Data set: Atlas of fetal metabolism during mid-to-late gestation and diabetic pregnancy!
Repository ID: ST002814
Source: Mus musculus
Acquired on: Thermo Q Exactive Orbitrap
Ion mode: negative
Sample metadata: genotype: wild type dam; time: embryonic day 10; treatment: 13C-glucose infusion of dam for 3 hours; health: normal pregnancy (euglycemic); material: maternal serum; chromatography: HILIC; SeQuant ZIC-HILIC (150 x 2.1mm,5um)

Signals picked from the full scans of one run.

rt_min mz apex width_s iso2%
8.86 101.0228 1.6e6 16 -
8.86 140.0101 8.7e5 16 -
9.08 96.9679 3.4e7 19 1
9.08 194.9449 1.8e7 16 -
9.08 292.9222 9.1e6 16 -
9.08 176.9343 4.1e6 16 -
9.08 78.9574 2.9e6 19 -
9.08 390.8985 1.7e6 16 -
9.08 140.9157 8.3e5 19 -
9.08 512.8200 7.3e5 16 -
9.13 288.0114 2.1e6 13 2
9.13 385.9877 1.0e6 13 -
9.13 179.0545 8.9e5 19 -
9.18 190.0341 1.5e7 16 1
9.18 411.0277 1.2e6 25 11
9.24 133.0125 3.5e7 16 -
9.24 134.0159 7.3e6 16 25
9.24 135.0192 3.1e6 16 -
9.24 115.0020 2.5e6 16 6
9.24 505.9856 1.5e6 16 -
9.29 313.0514 1.8e7 30 12
9.34 329.0286 1.4e7 21 -
9.34 389.0585 9.3e6 45 -
9.34 305.0979 9.2e5 12 -
9.39 621.1179 4.4e6 20 -
9.39 353.0092 1.7e6 21 -
9.39 207.0130 8.5e5 18 -
9.44 164.0099 1.4e7 20 -
9.44 291.1135 4.8e6 20 -
9.44 145.0162 3.8e6 12 -
9.44 913.2081 3.0e6 20 11
9.44 135.0281 2.0e6 18 -
9.44 86.0229 1.9e6 12 -
9.44 176.0000 1.6e6 18 -
9.44 627.0878 1.5e6 18 -
9.44 141.0652 8.1e5 23 -
9.44 425.0785 6.2e5 17 -
9.44 228.0739 5.8e5 20 -
9.49 145.0363 5.7e8 14 -
9.49 156.0211 1.6e7 18 -
9.49 605.1399 1.0e7 14 14
9.49 897.2306 4.4e6 14 25
9.49 145.5351 3.1e6 25 -
9.49 157.0199 2.5e6 14 -
9.49 157.0601 1.5e6 25 -
9.49 123.0560 1.3e6 23 -
9.49 159.1122 1.0e6 28 -
9.49 233.0763 7.0e5 25 -
9.49 159.0759 6.5e5 20 -
9.54 291.0820 2.5e9 28 2
9.54 583.1711 1.6e8 25 6
9.54 123.0415 1.3e8 25 -
9.54 145.5380 6.3e7 25 -
9.54 143.0809 2.1e7 25 26
9.54 187.0708 1.4e7 25 -
9.54 123.5431 1.2e7 25 -
9.54 203.0658 1.1e7 23 -
9.54 72.7705 6.8e6 28 -
9.54 272.0642 5.7e6 25 -
9.54 145.0173 5.0e6 20 -
9.54 101.0466 4.8e6 20 -
9.54 247.0922 4.4e6 28 -
9.54 173.0915 3.4e6 25 -
9.54 145.0302 3.4e6 25 -
9.54 145.0424 3.2e6 28 -
9.54 116.0336 2.6e6 25 -
9.54 158.0441 2.2e6 25 -
9.54 88.0383 2.2e6 23 -
9.54 132.0285 2.1e6 20 -
9.54 231.0607 2.0e6 23 -
9.54 277.0666 2.0e6 20 -
9.54 145.0411 1.9e6 25 -
9.54 215.0659 1.8e6 31 -
9.54 173.0551 1.7e6 25 -
9.54 292.0341 1.7e6 17 -
9.54 100.0387 1.6e6 25 -
9.54 145.0243 1.3e6 20 -
9.54 145.0440 1.3e6 25 -
9.54 145.0286 1.3e6 14 -
9.54 145.0458 1.2e6 23 -
9.54 102.0179 1.1e6 25 -
9.54 217.0816 1.1e6 20 -
9.54 157.0964 9.6e5 28 -
9.54 185.0552 8.8e5 25 -
9.54 129.0652 8.0e5 25 -
9.54 91.2423 7.9e5 20 -
9.54 247.0555 6.6e5 25 -
9.54 73.0214 6.1e5 28 -
9.58 291.0692 3.6e7 14 -
9.58 291.0654 2.2e7 23 -
9.58 291.1343 1.7e7 23 -
9.58 291.0270 1.7e7 26 -
9.58 290.9459 1.2e7 17 -
9.58 291.0604 8.6e6 23 -
9.58 114.0543 5.8e6 23 -
9.58 145.0315 3.1e6 28 -
9.58 273.0723 2.9e6 31 -
9.58 201.0865 2.6e6 23 -
9.58 145.0598 1.8e6 14 -
9.58 123.0261 1.0e6 31 -
